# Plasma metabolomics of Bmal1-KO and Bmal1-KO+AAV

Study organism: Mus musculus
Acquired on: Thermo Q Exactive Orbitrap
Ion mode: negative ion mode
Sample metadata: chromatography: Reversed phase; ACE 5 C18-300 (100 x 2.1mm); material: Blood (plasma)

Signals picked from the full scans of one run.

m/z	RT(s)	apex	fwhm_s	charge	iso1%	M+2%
245.012	496	1.0e7	3	1	10	4
266.994	496	1.0e6	3	1	10	4
308.077	497	3.6e6	2	1	16	3
172.098	497	2.4e6	2	1	9	1
242.996	497	9.4e5	3	1	9	-
160.842	498	2.6e6	1	-	-	-
162.839	498	2.5e6	1	1	2	29
279.989	499	4.2e6	5	-	-	-
446.993	499	4.0e6	4	1	20	10
470.069	499	2.5e6	2	1	23	9
79.956	499	1.8e6	3	-	-	-
291.958	499	1.2e6	2	-	-	-
212.002	499	2.0e8	3	1	9	4
425.011	499	2.1e6	2	1	22	10
262.091	499	1.1e6	3	1	18	-
259.072	499	1.7e6	3	1	15	-
338.087	499	1.0e7	2	1	17	3
551.096	499	2.3e6	2	1	25	9
218.101	499	1.7e6	3	1	18	-
215.082	499	2.5e6	2	1	14	-
258.991	500	1.1e7	2	1	10	4
273.007	502	4.9e6	3	1	12	4
242.012	503	8.1e6	2	1	10	4
201.113	503	7.1e6	2	1	11	1
178.051	505	1.9e6	2	-	-	-
165.019	505	5.9e6	3	1	9	1
172.098	508	1.7e7	2	1	9	1
240.085	508	1.6e6	2	1	10	2
245.012	510	9.0e5	3	1	10	4
192.066	511	3.2e7	2	1	11	1
260.053	511	3.1e6	3	1	12	2
204.069	511	3.0e6	3	1	9	4
181.054	512	1.3e6	3	1	7	5
184.098	513	2.3e6	3	1	10	1
216.030	514	1.1e6	3	1	12	2
495.118	514	1.2e6	3	1	25	7
202.108	514	1.4e6	3	1	9	1
289.038	515	1.5e6	3	1	12	4
293.015	515	1.0e6	3	1	12	8
163.040	516	1.2e6	9	1	10	-
171.066	517	1.6e6	3	1	9	1
203.002	517	2.6e6	4	1	8	4
172.098	518	3.5e6	3	1	9	1
204.069	518	9.8e5	3	1	9	4
202.108	520	2.0e6	2	1	10	1
190.051	521	4.0e6	3	1	11	1
190.928	521	1.9e6	1	-	-	-
146.938	521	1.7e6	1	-	-	-
112.985	523	5.1e6	478	1	2	-
165.055	524	1.0e6	2	1	10	-
300.069	525	2.2e6	3	1	12	3
172.098	525	1.4e7	3	1	9	1
232.082	525	6.0e7	2	1	10	2
158.009	525	1.1e7	2	1	5	1
442.078	525	1.4e6	2	1	18	6
187.007	525	1.4e8	3	1	8	4
397.002	525	2.2e6	3	1	18	-
254.994	525	1.9e6	4	1	10	-
107.049	526	1.7e6	4	1	8	-
283.082	526	2.1e7	2	1	15	2
351.069	526	1.3e6	3	1	20	-
181.054	526	9.2e5	3	1	8	6
173.082	528	4.3e6	3	1	9	1
151.040	528	3.2e6	2	1	9	1
336.072	528	1.3e6	3	1	16	3
121.029	529	2.1e6	3	1	7	-
249.088	530	9.7e5	3	1	13	-
209.045	532	8.8e6	3	1	11	1
277.032	532	1.2e6	3	1	12	2
153.019	537	1.1e7	5	1	8	1
329.027	537	9.7e5	3	1	15	-
217.108	537	9.8e5	3	1	11	2
165.055	539	4.9e6	3	1	10	1
206.082	541	6.9e6	3	1	12	1
231.077	546	2.8e6	3	1	13	1
222.023	547	1.8e6	3	1	12	4
236.092	548	2.2e6	3	1	13	1
253.017	548	5.7e6	3	1	12	4
163.040	550	2.5e6	3	1	11	1
197.082	554	1.2e6	3	1	11	1
206.082	557	1.1e7	3	1	12	1
274.069	557	1.1e6	3	1	13	2
251.130	564	9.0e5	3	1	19	-
164.035	564	1.5e6	2	1	10	-
268.155	565	4.5e6	2	1	15	2
245.093	565	4.7e6	3	1	15	2
297.097	565	2.4e7	2	1	16	2
365.085	565	2.0e6	2	1	17	3
217.017	566	1.5e6	3	1	9	5
199.007	566	1.1e7	3	1	9	4
187.097	567	1.3e7	3	1	10	1
209.079	567	1.3e6	3	1	10	1
204.066	568	1.9e7	2	1	12	1
272.054	568	1.9e6	2	1	13	2
333.007	569	1.5e6	3	1	16	-
514.283	570	1.0e6	3	1	29	8
186.113	571	9.6e5	3	1	10	-
201.022	574	1.2e8	3	1	9	4
269.010	574	3.2e6	3	1	10	5
425.034	574	1.8e6	2	1	21	10
